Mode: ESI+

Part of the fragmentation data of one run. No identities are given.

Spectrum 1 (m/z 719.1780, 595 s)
large, >15% | 117.0909 166.1304 438.2876 447.2946 679.4574 714.1619 716.1405 716.4909 716.8225 719.1728

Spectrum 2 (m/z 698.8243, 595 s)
large, >15% | 99.0787 117.0896 243.1599 267.1773 273.1864 696.1332 696.4693 696.8021 696.9569 697.1374

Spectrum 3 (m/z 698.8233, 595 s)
large, >15% | 99.0781 117.0892 175.1333 233.1751 248.1665 267.1770 696.1370 696.4699 696.8011 697.1342

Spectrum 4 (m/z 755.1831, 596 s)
small, <15% | 267.8456 735.4910 736.1743 751.1753 752.5208 753.1921 753.2792
large, >15% | 735.8328 753.5363 755.1821

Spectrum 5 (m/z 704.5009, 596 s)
large, >15% | 108.0840 117.0904 137.1040 525.3492 687.1379 701.4744 701.8090 702.1538 702.4799 704.5034

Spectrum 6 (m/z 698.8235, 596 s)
large, >15% | 117.0899 247.8306 267.1785 496.3297 695.9799 696.1323 696.4669 696.8023 696.9968 697.1360

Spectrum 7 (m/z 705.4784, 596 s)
small, <15% | 117.0886 157.1200 175.1327 233.1724 621.4295 701.8088 702.4714 703.5035
large, >15% | 702.1446 705.4768

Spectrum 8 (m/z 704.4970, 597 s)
large, >15% | 117.0883 175.1323 273.1850 641.4410 686.7975 701.4738 701.8175 702.1474 702.4749 704.4993

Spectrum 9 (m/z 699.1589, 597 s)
large, >15% | 99.0790 115.0743 117.0890 175.1335 247.8284 438.2859 696.1368 696.4667 696.8024 697.1425

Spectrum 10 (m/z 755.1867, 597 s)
small, <15% | 108.0857 175.1311 389.2534 482.3152 735.4893 735.8353 753.1932 753.2717
large, >15% | 753.5300 755.1791

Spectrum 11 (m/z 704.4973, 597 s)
large, >15% | 99.0783 137.1054 215.1547 264.1803 313.1944 447.2906 621.4277 701.4799 701.8119 704.5047

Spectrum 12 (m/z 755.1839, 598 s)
small, <15% | 117.0882 721.1572 751.1788 752.0320 752.5206 753.0054 753.1891 753.2720 753.5195
large, >15% | 755.1807

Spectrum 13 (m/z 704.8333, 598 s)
large, >15% | 87.0421 117.0901 233.1747 267.1764 306.2116 325.2202 663.6904 701.4710 701.8070 702.4917

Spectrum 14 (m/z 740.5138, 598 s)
small, <15% | 737.4786
large, >15% | 720.8275 721.1643 721.4924 721.8317 736.5068 736.8422 737.1723 738.1753 740.5070

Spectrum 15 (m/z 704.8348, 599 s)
large, >15% | 99.0788 117.0896 233.1764 305.8717 467.3033 701.4800 701.8239 702.1416 702.4855 704.8298

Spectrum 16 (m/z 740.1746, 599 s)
small, <15% | 721.8379 737.1725 738.4864
large, >15% | 720.8207 721.1605 721.4968 736.1740 736.5026 736.8335 740.1727

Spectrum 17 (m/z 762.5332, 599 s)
large, >15% | 99.0790 705.4811 706.1472 706.4910 706.8153 707.1719 759.5036 760.1776 760.5109 760.5635

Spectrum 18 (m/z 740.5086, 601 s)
small, <15% | 720.8258 721.4980 736.4931 736.8310 737.1629 737.5185 738.5176 738.8572
large, >15% | 721.1559 740.5105

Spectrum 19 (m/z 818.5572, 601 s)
small, <15% | 496.3380 706.4854 764.8464 799.2004 814.2315 814.8889
large, >15% | 769.5294 814.5362 816.9001 818.5569

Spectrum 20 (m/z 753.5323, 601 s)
large, >15% | 115.0746 547.3699 706.1540 737.5088 749.5021 749.8312 750.1676 750.5091 750.8446 753.5346

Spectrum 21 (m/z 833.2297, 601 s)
small, <15% | 188.1423 391.9525 728.9835 779.1934 784.1868 829.5633 831.2381
large, >15% | 173.0798 831.5746 833.2297

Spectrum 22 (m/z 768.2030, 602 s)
large, >15% | 101.0690 233.1742 562.3747 764.1833 764.5087 764.8497 765.1793 765.5122 765.8557 768.2099

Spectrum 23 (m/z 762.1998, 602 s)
large, >15% | 101.0707 117.0906 706.1499 706.4845 706.8203 707.1494 759.5069 759.8342 760.1776 760.5263

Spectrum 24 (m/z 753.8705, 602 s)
large, >15% | 117.0900 540.3569 593.3860 711.7301 750.1710 750.5020 750.8449 751.2004 751.2462 753.8686

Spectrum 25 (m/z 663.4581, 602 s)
small, <15% | 496.2704 552.3328
large, >15% | 327.0793 383.1404 439.2054 495.2657 551.3286 607.3993 608.4006 663.4514

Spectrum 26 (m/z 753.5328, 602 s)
large, >15% | 99.0779 117.0916 186.1258 706.4864 749.5140 749.8492 750.1722 750.5157 751.1800 753.5245

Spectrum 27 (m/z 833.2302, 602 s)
small, <15% | 174.0791 273.1931 445.2701 721.4974 769.5308 769.8702 831.5566
large, >15% | 173.0791 831.2529 833.2326

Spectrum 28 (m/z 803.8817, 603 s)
small, <15% | 686.4614 706.1573 784.8669 800.5490 801.9172
large, >15% | 784.1927 799.5909 799.8762 800.2027 803.8807

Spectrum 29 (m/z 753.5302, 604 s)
large, >15% | 117.0902 445.2752 545.8596 749.5049 749.8286 750.1810 750.5056 751.1576 751.5206 753.5269

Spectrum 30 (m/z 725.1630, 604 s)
small, <15% | 663.4619 706.1497 706.4797 721.1575 722.1556 725.1573
large, >15% | 685.4361 686.4386 721.4960 721.8259

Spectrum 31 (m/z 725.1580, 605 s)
small, <15% | 663.4551 687.4397 706.1459 706.4890
large, >15% | 685.4350 686.4401 721.1583 721.4943 721.8280 725.1583

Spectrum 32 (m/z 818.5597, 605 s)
small, <15% | 301.1920 305.8760 540.3564 562.3665 685.4392 686.4579 769.8508 816.9080 817.0591
large, >15% | 818.5540

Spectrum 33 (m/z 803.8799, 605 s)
small, <15% | 740.5026 749.8448 755.1644 755.5087 758.7719 799.5462 799.8739 801.8971 802.2195
large, >15% | 803.8817

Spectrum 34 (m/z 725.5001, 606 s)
small, <15% | 707.1434
large, >15% | 685.4393 686.4414 706.1492 706.4924 706.8206 721.4957 721.8335 722.1655 725.4941

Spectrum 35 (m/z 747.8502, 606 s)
large, >15% | 87.0410 117.0904 237.1606 277.1771 525.3535 725.1580 744.8328 745.1642 745.5042 746.1689

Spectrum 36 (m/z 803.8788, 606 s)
small, <15% | 706.4856 740.4979 755.1918 784.1993 799.5483 800.0714 800.5586 801.9008 802.2368
large, >15% | 803.8834

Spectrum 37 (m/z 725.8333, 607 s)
small, <15% | 706.8210 707.1562 722.2101 722.4766
large, >15% | 685.4333 686.4409 706.1393 706.4821 721.8261 725.8303

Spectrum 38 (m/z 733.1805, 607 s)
large, >15% | 175.1350 431.2823 438.2853 505.3346 706.8117 730.1539 730.4865 730.8230 731.1638 731.5168

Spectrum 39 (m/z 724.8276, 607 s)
large, >15% | 685.4312 686.4388 706.1530 706.4845 706.8112 721.1522 721.4914 721.8227 722.1617 724.8231

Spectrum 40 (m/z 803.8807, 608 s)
small, <15% | 101.0924 233.1768 375.2297 387.9197 706.4899 755.1939 755.8484 800.8007 802.0403
large, >15% | 803.8835

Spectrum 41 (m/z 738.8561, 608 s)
large, >15% | 115.0752 233.1777 244.1751 563.3842 723.4800 735.1539 735.8358 736.4987 736.9793 738.8587

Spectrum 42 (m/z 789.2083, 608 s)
small, <15% | 266.1797 291.2181 741.6019 769.5226 769.8583 785.5254 785.7892 787.2127
large, >15% | 787.5588 789.2040

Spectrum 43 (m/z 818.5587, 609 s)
small, <15% | 81.0287 248.1689 345.2333 737.5181 741.1705 764.1759 787.9024 816.5380 816.8870
large, >15% | 818.5573

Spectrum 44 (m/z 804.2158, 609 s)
small, <15% | 215.1474 233.1726 725.8275 755.1750 755.2108 800.2284 800.5257 801.8945 802.0518
large, >15% | 804.2112

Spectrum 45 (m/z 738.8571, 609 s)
large, >15% | 108.0824 117.0913 175.1339 339.8954 380.2499 735.4915 736.1690 736.5076 736.9832 738.8566

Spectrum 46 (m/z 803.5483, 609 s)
small, <15% | 706.1391 706.4862 740.4953 754.8441 799.5361 799.8736 800.0797 801.5364 801.8963
large, >15% | 803.5486

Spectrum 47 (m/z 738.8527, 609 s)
large, >15% | 108.0894 186.1231 331.2243 438.7887 467.3111 505.3292 735.5030 735.8282 736.5080 736.7481

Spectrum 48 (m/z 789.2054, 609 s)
small, <15% | 619.4694 706.1461 740.1678 740.5133 741.1590 770.1995 785.2083 787.2288 787.5526
large, >15% | 789.2043

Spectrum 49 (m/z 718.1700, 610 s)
small, <15% | 409.2604 467.3098
large, >15% | 81.0301 99.0800 437.2845 714.9882 715.4771 715.8190 716.1446 716.4858

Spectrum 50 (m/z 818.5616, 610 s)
small, <15% | 267.1762 389.2791 400.7643 759.1901 769.5020 811.2175 816.2185 816.5768
large, >15% | 816.8924 818.5569

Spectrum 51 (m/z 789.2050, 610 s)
small, <15% | 117.0961 740.1681 740.4976 740.8331 753.5276 785.1941 785.5248 787.2159 787.5552
large, >15% | 789.2053

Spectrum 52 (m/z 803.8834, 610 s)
small, <15% | 692.9605 740.4984 754.8498 755.1810 755.5101 799.8849 800.8881 801.8903 802.2300
large, >15% | 803.8837

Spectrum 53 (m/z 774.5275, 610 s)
small, <15% | 661.4376 740.5275 754.8448 755.1792 770.8572 771.1880 772.2189 772.5297
large, >15% | 770.5320 774.5267

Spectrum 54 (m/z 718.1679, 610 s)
large, >15% | 175.1263 364.2539 408.2575 438.2789 467.3074 679.4616 715.4780 715.8178 716.1467 716.4866

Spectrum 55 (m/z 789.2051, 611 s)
small, <15% | 124.0844 740.5079 769.8641 785.5465 786.0643 786.5402 787.2132 787.5697 787.6165
large, >15% | 789.2064

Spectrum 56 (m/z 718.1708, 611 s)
large, >15% | 87.0432 117.0888 447.2878 467.3054 496.3309 715.2282 715.4991 715.8165 716.1548 716.4765

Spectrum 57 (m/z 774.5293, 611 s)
small, <15% | 137.1087 754.8467 755.1780 755.5237 770.1880 771.1968 772.8871 773.0209
large, >15% | 770.5240 774.5324

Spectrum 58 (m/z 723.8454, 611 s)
large, >15% | 117.0893 305.8743 325.2154 371.2461 429.2830 685.4364 706.4749 720.8238 721.1663 721.4849

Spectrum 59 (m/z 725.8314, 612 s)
small, <15% | 117.0898 157.1229 166.1273 175.1354 685.4336 686.4460 706.4839 722.4877 724.1777
large, >15% | 725.8315

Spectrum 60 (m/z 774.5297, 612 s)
small, <15% | 331.2325 753.5279 754.8561 755.1923 755.5112 771.5367 771.8728 772.8806
large, >15% | 770.5315 774.5320

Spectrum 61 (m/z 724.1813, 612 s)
large, >15% | 233.1737 329.1928 438.2868 496.3232 685.4338 720.8282 721.1573 721.5011 721.9742 722.4793

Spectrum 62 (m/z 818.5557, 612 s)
small, <15% | 255.1553 351.2312 402.2565 621.4168 740.5212 773.5228 815.5303 816.5746 816.9000
large, >15% | 818.5569

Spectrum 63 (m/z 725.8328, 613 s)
small, <15% | 175.1329 215.1474 244.1682 409.2643 554.3660 685.4347 723.8428 724.0125 724.1774
large, >15% | 725.8323

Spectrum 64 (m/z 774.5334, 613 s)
small, <15% | 175.1336 322.2143 740.5259 754.8535 755.1852 770.5437 771.1855 771.5549 772.8757
large, >15% | 774.5270

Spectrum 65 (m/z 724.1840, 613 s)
large, >15% | 99.0828 108.0871 166.1312 438.2880 467.3028 685.4346 686.4425 720.8251 721.1594 721.5036

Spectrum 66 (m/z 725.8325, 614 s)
small, <15% | 175.1310 206.1416 305.8727 364.2468 447.2970 467.3056 685.4355 723.8414 724.1759
large, >15% | 725.8300

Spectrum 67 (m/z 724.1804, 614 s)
large, >15% | 215.1466 438.2821 679.4521 680.4636 685.4331 720.4930 720.8100 721.1490 721.4908 724.1833

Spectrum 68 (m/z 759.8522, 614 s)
large, >15% | 740.1714 740.5035 741.1607 755.8497 756.0587 756.1860 756.5314 757.5145 757.8558 759.8434

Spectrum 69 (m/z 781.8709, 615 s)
large, >15% | 417.2662 511.3464 725.4962 725.8314 726.1654 726.5020 740.5052 778.8615 779.2063 779.5154

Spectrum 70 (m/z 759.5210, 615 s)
small, <15% | 101.0925
large, >15% | 740.1726 740.5010 740.8408 755.5142 755.8494 756.0405 756.1902 757.8709 759.5157

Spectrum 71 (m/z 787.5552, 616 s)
large, >15% | 562.3677 721.5055 740.5145 740.8375 783.5359 783.8656 784.5245 784.8638 785.0536 787.5455

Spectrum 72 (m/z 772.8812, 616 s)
small, <15% | 769.2311 771.2059
large, >15% | 725.4861 768.8450 769.1774 769.5155 769.8551 770.1904 770.5409 772.8884

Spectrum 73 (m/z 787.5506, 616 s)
large, >15% | 726.4970 737.5079 740.5025 783.5270 783.5422 783.8695 784.1970 784.5320 785.0612 787.5571

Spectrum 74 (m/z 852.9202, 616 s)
large, >15% | 575.7811 725.8403 741.1815 790.2096 834.3428 848.5956 849.1115 849.3246 850.5945 850.9313

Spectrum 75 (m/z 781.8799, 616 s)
small, <15% | 424.2719 779.0270 779.8398
large, >15% | 725.4995 725.8347 726.1705 726.4955 759.8705 760.5239 778.8623

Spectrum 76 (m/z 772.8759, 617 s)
large, >15% | 99.0781 549.3637 725.8314 768.8574 769.1909 769.2723 769.5267 769.8539 770.2131 771.0156

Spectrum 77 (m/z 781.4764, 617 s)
small, <15% | 99.0796 778.5299 779.2032 779.5272
large, >15% | 725.5026 725.8347 726.1684 726.5010 778.2011 778.8663

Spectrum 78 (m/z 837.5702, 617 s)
small, <15% | 496.3212 726.1694 834.2513
large, >15% | 101.0948 788.9005 833.5875 833.8901 834.1152 835.9042 837.5764

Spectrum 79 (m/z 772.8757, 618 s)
large, >15% | 725.5090 725.8394 726.1683 768.8409 769.1907 769.5215 769.8516 770.2022 771.1998 772.8691

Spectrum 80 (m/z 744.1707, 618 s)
small, <15% | 725.4880 725.8288 740.6759 741.5038 741.8483 744.1703
large, >15% | 740.1681 740.5057 740.8414 741.1771

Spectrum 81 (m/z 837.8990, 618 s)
small, <15% | 267.1774 351.2392 734.9706 753.4940 789.5381 834.1096
large, >15% | 725.4877 789.2087 834.6019 837.9039

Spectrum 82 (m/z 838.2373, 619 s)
small, <15% | 117.0897 233.1768 726.1524 789.2036 834.5758 835.9135 836.5858
large, >15% | 835.5751 836.2452 838.2399

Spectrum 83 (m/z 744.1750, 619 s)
small, <15% | 725.4960 725.8280 726.1722 741.2626
large, >15% | 740.1721 740.5070 740.8419 741.1749 741.5085 744.1722

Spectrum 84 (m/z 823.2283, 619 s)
small, <15% | 790.0448 819.1007
large, >15% | 725.8293 774.2047 803.5493 803.8823 818.8886 819.2168 819.5502 823.2287

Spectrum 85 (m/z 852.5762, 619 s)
small, <15% | 665.4791 740.5181 774.1782 789.2058 792.8610 850.5599 850.9432
large, >15% | 848.6147 849.5988 852.5822

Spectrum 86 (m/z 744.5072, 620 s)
small, <15% | 726.5001 741.5110 742.5292
large, >15% | 725.4915 725.8364 726.1588 740.5056 740.8421 741.1723 744.5073

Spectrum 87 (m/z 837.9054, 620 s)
small, <15% | 475.3177 725.5340 788.8878 822.9051 834.5994 835.8953 836.2579
large, >15% | 725.8199 833.9004 837.9044

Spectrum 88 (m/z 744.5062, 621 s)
small, <15% | 741.8469 742.8469
large, >15% | 725.4982 725.8262 726.1687 740.5063 740.8401 741.1752 741.5171 744.5058

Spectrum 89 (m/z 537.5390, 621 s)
small, <15% | 215.1410 217.1029 281.2971 297.1353 489.8051 524.8872
large, >15% | 282.2804 283.2869 299.3084 537.5364

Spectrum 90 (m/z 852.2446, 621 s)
small, <15% | 760.8792 775.1909 793.5295 848.2672 849.4285 849.5681
large, >15% | 849.1041 850.1162 850.5801 852.2413

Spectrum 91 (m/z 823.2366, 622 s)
small, <15% | 313.1986 774.2054 781.5208 819.5384 820.0617 820.1027
large, >15% | 819.5898 820.5766 821.5669 823.2270

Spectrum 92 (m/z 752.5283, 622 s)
large, >15% | 115.0737 447.2835 726.1612 726.5043 735.8338 749.2739 749.5059 749.8464 750.5114 751.0010

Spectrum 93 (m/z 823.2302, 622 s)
small, <15% | 175.1308 206.1511 726.8443 804.1811 819.5848 820.7533 820.8995 821.2489
large, >15% | 821.5735 823.2343

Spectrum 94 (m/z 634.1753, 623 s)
small, <15% | 225.0808 267.1654 278.9536 508.0359 632.3676
large, >15% | 351.7275 630.9610 631.3515 631.4521 634.1736

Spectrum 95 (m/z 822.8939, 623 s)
small, <15% | 99.0766 175.1358 193.7697 410.2986 424.2739 559.5129 726.1521 774.1843
large, >15% | 818.8900 822.8922

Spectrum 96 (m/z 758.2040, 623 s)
large, >15% | 117.0877 489.8268 518.3466 752.5343 754.5452 754.8459 755.1831 755.3801 755.5151 756.0514

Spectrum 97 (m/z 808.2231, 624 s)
small, <15% | 759.8603 764.5035 804.8594
large, >15% | 559.5206 804.1998 804.2495 804.5555 805.5369 806.5728 808.2237

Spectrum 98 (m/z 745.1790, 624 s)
small, <15% | 87.0419 117.0934 726.1614 741.5306 742.5179 742.8403
large, >15% | 725.4998 743.2427 743.5154 745.1792

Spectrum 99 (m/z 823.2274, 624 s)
small, <15% | 117.0908 584.3959 759.5093 775.1904 819.5277 819.5765 820.5418 821.2474 821.5638
large, >15% | 823.2330

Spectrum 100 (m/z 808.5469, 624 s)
small, <15% | 726.4981 760.2130 804.1810 804.8786 805.0189 806.1046 806.5270 806.5729
large, >15% | 774.1934 808.5555
